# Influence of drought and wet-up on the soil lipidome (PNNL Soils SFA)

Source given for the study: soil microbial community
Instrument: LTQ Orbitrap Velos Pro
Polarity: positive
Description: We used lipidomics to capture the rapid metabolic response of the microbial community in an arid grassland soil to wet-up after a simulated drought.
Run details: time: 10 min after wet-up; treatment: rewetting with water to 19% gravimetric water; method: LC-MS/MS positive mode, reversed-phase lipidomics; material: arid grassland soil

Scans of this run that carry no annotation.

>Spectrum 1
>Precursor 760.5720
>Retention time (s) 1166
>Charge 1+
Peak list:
(184.024, 100)
(184.998, 25)
(185.995, 6)
(393.463, 4)
(478.489, 5)
(480.391, 15)
(482.558, 4)
(496.422, 11)
(498.417, 33)
(500.451, 12)
(536.427, 10)
(635.764, 5)
(742.717, 12)
//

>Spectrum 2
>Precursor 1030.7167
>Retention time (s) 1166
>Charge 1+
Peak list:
(336.146, 26)
(354.211, 8)
(468.203, 100)
(486.265, 35)
(720.731, 4)
(738.721, 7)
(770.475, 11)
(892.635, 12)
(894.639, 11)
(898.742, 30)
(1012.015, 4)
(1012.836, 25)
//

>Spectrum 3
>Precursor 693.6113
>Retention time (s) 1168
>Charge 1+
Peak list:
(116.070, 4)
(152.056, 1)
(184.073, 23)
(185.077, 3)
(350.268, 19)
(352.284, 2)
(366.300, 3)
(368.279, 1)
(380.315, 4)
(409.342, 5)
(439.388, 1)
(693.613, 100)
//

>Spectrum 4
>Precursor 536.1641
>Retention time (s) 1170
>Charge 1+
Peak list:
(147.065, 24)
(149.045, 32)
(221.084, 13)
(223.063, 9)
(262.252, 5)
(263.256, 6)
(264.268, 4)
(281.050, 100)
(299.061, 37)
(326.965, 17)
(341.017, 16)
(344.976, 10)
(359.028, 6)
(415.036, 33)
//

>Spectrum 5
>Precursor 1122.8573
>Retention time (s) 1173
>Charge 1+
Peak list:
(559.577, 8)
(651.869, 5)
(669.778, 22)
(687.791, 53)
(701.799, 8)
(719.678, 100)
(751.749, 61)
(765.598, 6)
(783.071, 6)
(783.846, 27)
(1064.771, 8)
(1086.768, 5)
(1104.903, 20)
(1106.028, 7)
//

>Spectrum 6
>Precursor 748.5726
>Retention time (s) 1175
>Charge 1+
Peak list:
(184.073, 100)
(185.077, 25)
(186.077, 10)
//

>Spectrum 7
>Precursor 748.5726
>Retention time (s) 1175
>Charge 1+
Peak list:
(184.019, 100)
(185.004, 28)
(186.012, 11)
(468.512, 4)
(480.431, 4)
(486.430, 14)
(498.438, 11)
(593.695, 7)
(688.841, 5)
(705.904, 5)
(706.810, 17)
(729.786, 5)
(730.763, 30)
//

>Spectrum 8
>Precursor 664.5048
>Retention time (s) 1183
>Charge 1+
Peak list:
(136.062, 100)
(137.065, 26)
(664.504, 65)
//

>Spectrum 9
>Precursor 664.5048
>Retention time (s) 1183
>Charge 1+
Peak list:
(135.989, 100)
(136.988, 44)
(383.344, 5)
(456.475, 5)
(509.495, 5)
(591.486, 16)
(608.554, 7)
(628.741, 9)
(645.641, 12)
(646.654, 72)
//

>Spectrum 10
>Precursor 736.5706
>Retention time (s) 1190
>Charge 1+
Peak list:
(184.073, 43)
(185.077, 8)
(259.242, 13)
(263.236, 6)
(276.268, 100)
(280.263, 37)
(294.279, 12)
(376.320, 16)
(510.503, 20)
(526.497, 16)
(538.497, 40)
(540.514, 6)
(556.508, 16)
(558.523, 6)
//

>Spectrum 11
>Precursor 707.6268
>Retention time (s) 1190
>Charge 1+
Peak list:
(116.070, 4)
(184.073, 9)
(366.300, 28)
(367.302, 2)
(384.310, 2)
(425.373, 6)
(707.628, 100)
//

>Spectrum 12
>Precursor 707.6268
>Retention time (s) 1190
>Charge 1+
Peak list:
(184.048, 16)
(366.356, 100)
(367.317, 8)
(384.328, 6)
(425.430, 23)
(648.777, 5)
(689.747, 7)
//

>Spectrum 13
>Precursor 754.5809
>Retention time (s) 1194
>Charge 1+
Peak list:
(104.106, 8)
(184.073, 100)
(722.668, 7)
(736.681, 15)
//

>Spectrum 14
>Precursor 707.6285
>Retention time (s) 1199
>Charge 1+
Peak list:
(166.028, 11)
(366.348, 100)
(367.330, 13)
(377.374, 10)
(378.327, 9)
(384.337, 5)
(395.374, 6)
(406.391, 8)
(425.445, 22)
(648.515, 5)
(689.716, 9)
//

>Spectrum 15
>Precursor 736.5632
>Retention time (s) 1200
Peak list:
(184.055, 19)
(369.451, 12)
(394.433, 7)
(454.424, 35)
(472.454, 80)
(473.519, 10)
(482.508, 35)
(500.496, 100)
(501.483, 14)
(538.551, 53)
(556.560, 93)
(558.605, 19)
(574.591, 36)
(718.720, 11)
//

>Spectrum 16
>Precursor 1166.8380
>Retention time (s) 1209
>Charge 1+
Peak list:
(592.449, 5)
(625.438, 8)
(643.415, 61)
(657.518, 5)
(661.422, 100)
(675.435, 6)
(1148.914, 22)
//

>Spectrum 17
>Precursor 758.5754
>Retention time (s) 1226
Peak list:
(183.998, 12)
(205.982, 100)
(456.282, 7)
(530.315, 7)
(535.618, 6)
(589.539, 5)
(603.660, 4)
(739.830, 7)
(740.666, 13)
//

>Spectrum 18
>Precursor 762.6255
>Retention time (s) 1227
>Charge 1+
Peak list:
(184.006, 13)
(185.003, 4)
(236.152, 4)
(480.421, 36)
(482.435, 37)
(498.431, 75)
(499.431, 5)
(500.435, 100)
(501.417, 6)
(720.763, 6)
(743.723, 6)
(744.710, 9)
//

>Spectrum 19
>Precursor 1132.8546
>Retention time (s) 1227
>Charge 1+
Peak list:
(591.431, 8)
(609.416, 47)
(627.443, 100)
(1001.828, 9)
(1114.957, 27)
//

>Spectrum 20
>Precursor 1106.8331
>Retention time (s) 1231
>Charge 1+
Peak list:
(101.059, 1)
(1106.832, 100)
//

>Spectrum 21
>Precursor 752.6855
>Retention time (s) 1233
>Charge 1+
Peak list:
(425.396, 18)
(495.434, 9)
(717.797, 28)
(734.854, 15)
(735.756, 100)
//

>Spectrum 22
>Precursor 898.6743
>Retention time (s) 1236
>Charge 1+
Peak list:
(232.080, 6)
(336.123, 100)
(354.156, 48)
(607.363, 8)
(880.800, 20)
//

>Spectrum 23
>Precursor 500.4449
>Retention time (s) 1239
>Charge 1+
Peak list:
(149.118, 7)
(163.093, 8)
(191.094, 12)
(217.154, 5)
(231.183, 5)
(290.242, 5)
(369.439, 4)
(435.450, 5)
(447.487, 5)
(455.456, 25)
(464.430, 9)
(465.461, 7)
(482.427, 100)
(483.384, 14)
//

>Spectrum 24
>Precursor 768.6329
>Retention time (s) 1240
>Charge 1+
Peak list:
(184.073, 16)
(236.149, 4)
(454.352, 4)
(482.384, 4)
(487.374, 3)
(500.394, 42)
(504.389, 10)
(736.607, 7)
(768.637, 100)
//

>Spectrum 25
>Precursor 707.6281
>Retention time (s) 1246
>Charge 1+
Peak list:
(184.030, 6)
(338.318, 6)
(366.357, 100)
(367.361, 14)
(384.390, 4)
(425.450, 23)
(689.755, 7)
//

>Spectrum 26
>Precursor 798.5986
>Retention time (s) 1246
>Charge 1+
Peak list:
(184.011, 100)
(780.688, 19)
//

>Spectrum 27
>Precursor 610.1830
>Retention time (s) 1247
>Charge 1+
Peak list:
(147.066, 8)
(149.045, 11)
(221.084, 34)
(239.095, 5)
(266.999, 17)
(281.051, 23)
(285.009, 15)
(299.061, 9)
(355.070, 100)
(400.984, 16)
(415.036, 11)
//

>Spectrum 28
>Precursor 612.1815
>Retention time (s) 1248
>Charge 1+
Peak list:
(147.066, 15)
(149.045, 22)
(221.084, 46)
(223.081, 21)
(266.999, 24)
(268.996, 18)
(281.051, 24)
(283.048, 20)
(285.009, 20)
(287.006, 16)
(355.070, 61)
(356.070, 37)
(357.068, 100)
(402.982, 26)
//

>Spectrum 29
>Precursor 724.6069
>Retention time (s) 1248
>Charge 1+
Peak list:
(364.250, 37)
(442.400, 24)
(456.431, 25)
(460.415, 48)
(468.416, 28)
(472.421, 47)
(474.446, 51)
(482.501, 19)
(486.410, 93)
(488.458, 52)
(500.456, 85)
(502.464, 46)
(705.745, 32)
(706.725, 100)
//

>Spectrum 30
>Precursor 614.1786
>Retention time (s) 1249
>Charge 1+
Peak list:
(223.047, 5)
(283.064, 6)
(355.109, 18)
(356.108, 28)
(357.069, 100)
(358.072, 49)
(359.075, 72)
(373.102, 5)
(581.165, 12)
(597.317, 5)
//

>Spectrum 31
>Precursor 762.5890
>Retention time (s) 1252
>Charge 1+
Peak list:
(184.013, 100)
(185.028, 19)
(186.030, 5)
(480.437, 5)
(498.411, 9)
(500.474, 8)
(744.842, 4)
//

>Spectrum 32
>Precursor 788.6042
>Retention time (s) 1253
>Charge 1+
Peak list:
(184.050, 100)
(184.999, 27)
(185.995, 10)
(770.786, 4)
//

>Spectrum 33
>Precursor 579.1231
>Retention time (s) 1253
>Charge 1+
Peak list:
(221.022, 40)
(222.096, 10)
(223.052, 13)
(283.016, 16)
(326.337, 11)
(341.275, 11)
(355.100, 26)
(356.164, 17)
(357.170, 41)
(417.177, 22)
(491.155, 20)
(517.528, 13)
(560.632, 100)
(561.646, 35)
//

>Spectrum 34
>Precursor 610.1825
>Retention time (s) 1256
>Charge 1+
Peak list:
(147.065, 7)
(149.045, 10)
(221.084, 33)
(239.095, 6)
(266.999, 17)
(281.051, 23)
(285.009, 14)
(299.061, 9)
(355.069, 100)
(400.984, 16)
(415.036, 10)
//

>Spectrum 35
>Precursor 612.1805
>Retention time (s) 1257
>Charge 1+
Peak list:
(147.065, 13)
(149.044, 14)
(221.084, 36)
(223.081, 17)
(266.999, 16)
(268.996, 12)
(281.050, 19)
(283.048, 17)
(285.009, 14)
(355.069, 63)
(356.070, 38)
(357.067, 100)
(402.982, 19)
(417.033, 12)
//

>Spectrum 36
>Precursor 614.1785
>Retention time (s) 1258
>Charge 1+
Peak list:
(149.045, 12)
(221.084, 24)
(222.084, 13)
(223.081, 24)
(268.996, 17)
(283.047, 23)
(287.006, 13)
(355.070, 19)
(356.070, 28)
(357.067, 100)
(358.067, 41)
(359.065, 62)
(402.982, 11)
(404.979, 13)
//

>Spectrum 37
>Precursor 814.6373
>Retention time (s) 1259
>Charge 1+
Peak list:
(558.440, 5)
(770.777, 100)
(796.763, 6)
//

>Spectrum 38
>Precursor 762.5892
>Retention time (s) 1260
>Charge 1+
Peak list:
(184.014, 100)
(185.001, 23)
(186.017, 5)
(502.574, 4)
(744.730, 5)
//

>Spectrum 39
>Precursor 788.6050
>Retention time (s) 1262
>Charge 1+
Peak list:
(183.999, 100)
(184.995, 29)
(185.980, 11)
(770.883, 5)
//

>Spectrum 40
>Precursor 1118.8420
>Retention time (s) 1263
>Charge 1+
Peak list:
(111.044, 1)
(115.075, 1)
(143.070, 2)
(1118.843, 100)
//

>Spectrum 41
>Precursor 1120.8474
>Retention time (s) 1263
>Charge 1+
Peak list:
(143.070, 1)
(1120.846, 100)
//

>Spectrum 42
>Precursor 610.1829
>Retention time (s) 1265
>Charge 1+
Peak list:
(147.066, 8)
(149.045, 10)
(221.084, 33)
(239.095, 6)
(266.999, 17)
(281.051, 24)
(285.009, 14)
(299.061, 9)
(355.070, 100)
(400.984, 16)
(415.036, 10)
//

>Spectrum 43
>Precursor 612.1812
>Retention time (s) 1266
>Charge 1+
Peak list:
(149.045, 13)
(221.084, 37)
(222.084, 11)
(223.081, 18)
(266.998, 15)
(268.995, 13)
(281.050, 18)
(283.048, 16)
(285.009, 12)
(355.070, 67)
(356.070, 39)
(357.067, 100)
(402.982, 19)
(417.035, 12)
//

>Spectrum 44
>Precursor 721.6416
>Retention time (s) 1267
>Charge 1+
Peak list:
(116.070, 4)
(184.073, 12)
(185.077, 2)
(265.252, 1)
(352.284, 2)
(380.316, 27)
(381.319, 3)
(398.326, 1)
(439.389, 6)
(721.644, 100)
//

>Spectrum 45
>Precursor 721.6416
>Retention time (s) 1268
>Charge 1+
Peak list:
(184.072, 33)
(352.364, 8)
(366.382, 4)
(380.396, 100)
(381.363, 7)
(398.397, 6)
(439.485, 22)
(703.772, 5)
//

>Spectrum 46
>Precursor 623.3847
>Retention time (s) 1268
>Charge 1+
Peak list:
(511.332, 13)
(567.390, 100)
(605.647, 6)
(606.629, 18)
//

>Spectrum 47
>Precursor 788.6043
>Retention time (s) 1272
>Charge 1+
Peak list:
(184.039, 100)
(185.065, 30)
(186.117, 10)
(564.449, 6)
(770.804, 8)
//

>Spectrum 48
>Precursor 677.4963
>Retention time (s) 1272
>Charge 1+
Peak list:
(136.061, 15)
(151.061, 100)
(677.506, 12)
//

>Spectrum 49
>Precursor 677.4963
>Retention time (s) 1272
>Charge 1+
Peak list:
(151.006, 100)
(658.718, 9)
(659.682, 16)
//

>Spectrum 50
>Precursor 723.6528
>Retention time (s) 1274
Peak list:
(380.466, 86)
(381.438, 100)
(382.427, 7)
(398.447, 5)
(399.481, 6)
(663.697, 7)
//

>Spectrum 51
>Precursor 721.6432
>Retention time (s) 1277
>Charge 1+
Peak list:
(380.343, 100)
(381.317, 18)
(398.350, 5)
(439.435, 20)
//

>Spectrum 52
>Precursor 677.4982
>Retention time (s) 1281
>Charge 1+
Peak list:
(151.038, 100)
(379.446, 8)
(397.411, 7)
(641.739, 4)
(658.736, 30)
(659.669, 47)
//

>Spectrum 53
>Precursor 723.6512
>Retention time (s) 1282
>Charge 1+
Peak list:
(116.070, 18)
(117.074, 3)
(265.252, 3)
(367.303, 3)
(380.316, 54)
(381.319, 66)
(382.322, 10)
(399.330, 3)
(439.389, 10)
(440.392, 17)
(441.394, 3)
(723.651, 100)
//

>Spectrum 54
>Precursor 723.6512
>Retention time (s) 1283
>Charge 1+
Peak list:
(367.392, 5)
(379.461, 4)
(380.424, 82)
(381.412, 100)
(382.398, 14)
(398.361, 5)
(399.407, 5)
(439.515, 14)
(486.510, 5)
(663.616, 9)
(705.815, 5)
//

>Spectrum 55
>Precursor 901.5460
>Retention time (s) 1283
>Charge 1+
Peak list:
(605.276, 63)
(623.277, 32)
(873.664, 19)
(883.581, 100)
(884.681, 5)
//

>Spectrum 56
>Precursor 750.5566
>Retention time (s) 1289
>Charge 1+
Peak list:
(184.073, 100)
(185.078, 25)
(439.175, 28)
(470.385, 16)
(480.363, 15)
(488.390, 30)
(495.234, 35)
(496.240, 45)
(498.378, 79)
(500.395, 49)
(551.331, 35)
(552.301, 25)
(607.383, 40)
(609.389, 21)
//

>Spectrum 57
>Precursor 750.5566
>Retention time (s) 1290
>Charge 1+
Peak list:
(184.191, 8)
(364.397, 4)
(387.361, 7)
(470.344, 6)
(480.474, 4)
(482.500, 7)
(486.518, 14)
(488.528, 9)
(498.436, 38)
(500.560, 14)
(607.575, 9)
(663.522, 100)
(664.204, 9)
(732.826, 25)
//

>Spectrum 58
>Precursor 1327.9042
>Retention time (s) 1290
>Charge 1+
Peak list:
(439.191, 5)
(495.351, 22)
(496.322, 21)
(497.404, 7)
(551.328, 20)
(552.413, 31)
(553.417, 10)
(607.465, 24)
(608.538, 37)
(609.686, 11)
(663.632, 58)
(664.588, 100)
(665.546, 51)
//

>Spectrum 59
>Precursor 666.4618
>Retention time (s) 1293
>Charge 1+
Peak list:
(278.247, 8)
(440.207, 7)
(441.209, 12)
(442.212, 10)
(495.244, 9)
(496.267, 34)
(497.272, 100)
(498.274, 100)
(552.330, 10)
(553.334, 58)
(554.337, 88)
(609.397, 9)
(610.400, 25)
(648.589, 13)
//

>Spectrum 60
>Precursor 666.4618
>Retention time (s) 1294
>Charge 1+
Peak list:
(553.414, 8)
(554.389, 12)
(609.510, 31)
(610.445, 100)
(648.632, 19)
//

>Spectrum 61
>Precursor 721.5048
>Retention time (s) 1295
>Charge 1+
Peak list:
(112.043, 9)
(116.070, 17)
(184.073, 100)
(295.294, 8)
(380.315, 85)
(393.283, 8)
(439.391, 12)
(485.966, 10)
(495.224, 18)
(496.246, 19)
(551.310, 24)
(552.290, 12)
(607.376, 21)
(639.601, 9)
//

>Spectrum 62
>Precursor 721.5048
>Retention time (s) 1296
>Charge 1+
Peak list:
(184.058, 12)
(366.323, 7)
(380.333, 100)
(381.441, 11)
(398.422, 6)
(403.447, 5)
(439.471, 7)
(565.789, 30)
(566.710, 40)
(580.784, 9)
(662.792, 7)
(663.594, 5)
(702.690, 7)
(703.798, 26)
//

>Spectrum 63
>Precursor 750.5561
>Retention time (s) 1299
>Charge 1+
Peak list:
(184.073, 44)
(257.928, 23)
(278.231, 22)
(303.974, 23)
(377.122, 28)
(439.174, 26)
(486.375, 46)
(495.237, 69)
(498.376, 40)
(551.312, 100)
(607.375, 28)
(610.848, 25)
(617.736, 23)
(642.205, 24)
//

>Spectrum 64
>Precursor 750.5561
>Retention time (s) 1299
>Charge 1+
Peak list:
(184.058, 8)
(468.414, 6)
(480.464, 5)
(486.409, 7)
(488.444, 8)
(498.604, 15)
(500.520, 9)
(607.533, 6)
(609.665, 11)
(663.471, 100)
(714.769, 6)
(731.784, 14)
(732.795, 60)
(733.740, 5)
//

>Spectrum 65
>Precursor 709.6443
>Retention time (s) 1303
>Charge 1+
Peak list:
(366.353, 57)
(367.353, 9)
(380.371, 10)
(425.479, 15)
(486.494, 65)
(608.557, 5)
(663.728, 11)
(664.578, 100)
(690.863, 7)
(691.789, 14)
//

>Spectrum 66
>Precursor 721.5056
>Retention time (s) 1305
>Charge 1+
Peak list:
(116.070, 11)
(184.073, 100)
(185.078, 7)
(190.027, 6)
(366.301, 6)
(380.315, 87)
(431.661, 6)
(439.167, 9)
(439.387, 16)
(495.243, 15)
(496.245, 10)
(514.613, 6)
(552.321, 6)
(566.521, 23)
//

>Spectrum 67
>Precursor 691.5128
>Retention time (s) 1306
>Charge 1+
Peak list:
(150.027, 12)
(151.025, 100)
(523.491, 12)
(549.633, 6)
(550.587, 44)
(672.658, 8)
(673.690, 19)
//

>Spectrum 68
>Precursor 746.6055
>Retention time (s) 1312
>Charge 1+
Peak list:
(184.010, 100)
(384.378, 11)
(480.406, 5)
(563.611, 5)
(584.745, 12)
(591.590, 75)
(605.629, 12)
(648.726, 31)
(727.731, 6)
(728.691, 20)
//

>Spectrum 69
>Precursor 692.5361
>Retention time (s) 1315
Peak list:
(164.093, 17)
(165.097, 5)
(692.536, 100)
//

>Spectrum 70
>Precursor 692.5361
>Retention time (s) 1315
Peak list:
(164.049, 100)
(165.011, 31)
//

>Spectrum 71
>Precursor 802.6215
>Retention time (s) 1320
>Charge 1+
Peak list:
(184.021, 100)
(185.015, 26)
(186.011, 11)
(784.787, 7)
//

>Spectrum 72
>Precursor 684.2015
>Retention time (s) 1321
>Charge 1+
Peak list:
(147.065, 12)
(149.045, 16)
(207.032, 13)
(221.084, 39)
(225.043, 15)
(239.095, 7)
(266.999, 11)
(281.051, 17)
(285.009, 9)
(341.017, 100)
(355.070, 53)
(359.028, 40)
(400.984, 13)
(429.088, 32)
//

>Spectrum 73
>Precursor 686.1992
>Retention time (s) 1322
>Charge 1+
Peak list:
(147.065, 25)
(149.045, 29)
(221.084, 61)
(225.043, 23)
(281.050, 23)
(341.017, 98)
(342.017, 54)
(343.015, 100)
(355.069, 51)
(356.070, 29)
(357.067, 58)
(359.028, 35)
(361.026, 44)
(431.086, 45)
//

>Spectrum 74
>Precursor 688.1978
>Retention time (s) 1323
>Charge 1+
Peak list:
(147.065, 17)
(149.045, 23)
(221.084, 36)
(223.080, 31)
(341.017, 37)
(342.017, 40)
(343.015, 100)
(344.015, 37)
(345.013, 42)
(357.067, 49)
(359.061, 21)
(361.025, 38)
(431.086, 27)
(433.084, 25)
//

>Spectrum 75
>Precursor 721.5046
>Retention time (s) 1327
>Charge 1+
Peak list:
(184.060, 7)
(380.393, 32)
(409.278, 5)
(439.392, 9)
(565.638, 5)
(579.624, 43)
(580.633, 100)
(653.416, 12)
(663.595, 5)
(665.519, 7)
(685.746, 11)
(702.739, 54)
(703.712, 88)
(704.694, 5)
//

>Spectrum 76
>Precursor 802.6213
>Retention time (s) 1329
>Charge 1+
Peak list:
(184.003, 100)
(184.996, 26)
(186.040, 11)
(784.750, 20)
//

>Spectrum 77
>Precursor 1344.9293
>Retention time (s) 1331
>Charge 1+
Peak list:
(657.492, 12)
(720.503, 11)
(778.837, 17)
(779.737, 13)
(1009.823, 10)
(1030.839, 12)
(1049.688, 10)
(1229.130, 10)
(1269.132, 12)
(1277.092, 12)
(1309.945, 11)
(1326.191, 23)
(1327.199, 100)
(1328.151, 21)
//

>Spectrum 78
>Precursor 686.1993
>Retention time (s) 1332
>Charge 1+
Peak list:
(147.065, 22)
(149.045, 31)
(221.084, 55)
(223.079, 21)
(341.017, 90)
(342.017, 48)
(343.015, 100)
(355.070, 44)
(356.070, 26)
(357.067, 56)
(359.028, 36)
(360.028, 22)
(361.026, 42)
(431.086, 41)
//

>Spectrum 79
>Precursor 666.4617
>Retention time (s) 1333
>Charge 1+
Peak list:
(278.247, 6)
(296.259, 6)
(497.271, 4)
(498.273, 5)
(552.331, 9)
(553.334, 48)
(554.337, 77)
(609.396, 28)
(610.399, 100)
(648.589, 9)
(666.461, 41)
//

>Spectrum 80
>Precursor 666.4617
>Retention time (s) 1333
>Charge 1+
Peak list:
(553.467, 7)
(554.464, 7)
(608.504, 11)
(609.545, 72)
(610.481, 100)
(648.690, 43)
//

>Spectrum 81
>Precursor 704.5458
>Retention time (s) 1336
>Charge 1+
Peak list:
(164.049, 100)
(563.640, 45)
(685.846, 4)
(686.749, 11)
//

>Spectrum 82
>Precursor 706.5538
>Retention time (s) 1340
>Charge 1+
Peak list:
(164.054, 100)
(165.049, 28)
//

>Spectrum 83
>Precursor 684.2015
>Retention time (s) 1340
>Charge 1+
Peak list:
(147.065, 13)
(149.045, 17)
(207.032, 13)
(221.084, 40)
(225.043, 14)
(239.094, 7)
(266.998, 10)
(281.050, 17)
(285.009, 10)
(341.017, 100)
(355.069, 52)
(359.028, 38)
(400.984, 12)
(429.088, 32)
//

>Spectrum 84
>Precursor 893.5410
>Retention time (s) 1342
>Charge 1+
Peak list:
(555.224, 100)
(583.218, 10)
(614.237, 30)
(615.243, 12)
//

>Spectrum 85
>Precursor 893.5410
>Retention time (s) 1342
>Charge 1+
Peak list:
(555.320, 10)
(583.283, 14)
(614.540, 21)
(615.313, 100)
(616.092, 4)
(833.584, 9)
//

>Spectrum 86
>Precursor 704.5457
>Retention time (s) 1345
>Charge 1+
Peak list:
(164.054, 100)
(563.622, 26)
(686.839, 7)
//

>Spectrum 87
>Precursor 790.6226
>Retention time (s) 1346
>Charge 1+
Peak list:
(184.020, 100)
(184.979, 17)
(186.041, 5)
(772.790, 30)
//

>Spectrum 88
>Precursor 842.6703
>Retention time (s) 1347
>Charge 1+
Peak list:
(109.962, 7)
(131.976, 7)
(146.116, 12)
(184.073, 29)
(334.241, 31)
(352.248, 14)
(357.809, 7)
(584.471, 14)
(602.481, 29)
(644.598, 11)
(660.724, 8)
(662.611, 21)
(798.680, 68)
(842.669, 100)
//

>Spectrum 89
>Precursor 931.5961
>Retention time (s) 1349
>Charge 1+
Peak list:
(593.276, 50)
(621.273, 19)
(652.287, 39)
(653.296, 100)
(931.592, 27)
//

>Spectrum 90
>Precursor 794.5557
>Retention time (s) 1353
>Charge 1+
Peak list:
(164.007, 100)
(515.454, 7)
(631.510, 5)
(692.635, 5)
(776.736, 65)
//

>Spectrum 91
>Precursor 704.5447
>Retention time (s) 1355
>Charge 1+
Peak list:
(150.127, 5)
(164.011, 100)
(378.276, 4)
(447.506, 5)
(563.594, 70)
(667.745, 7)
(668.729, 11)
(685.699, 37)
(686.704, 97)
(687.621, 8)
(688.452, 7)
//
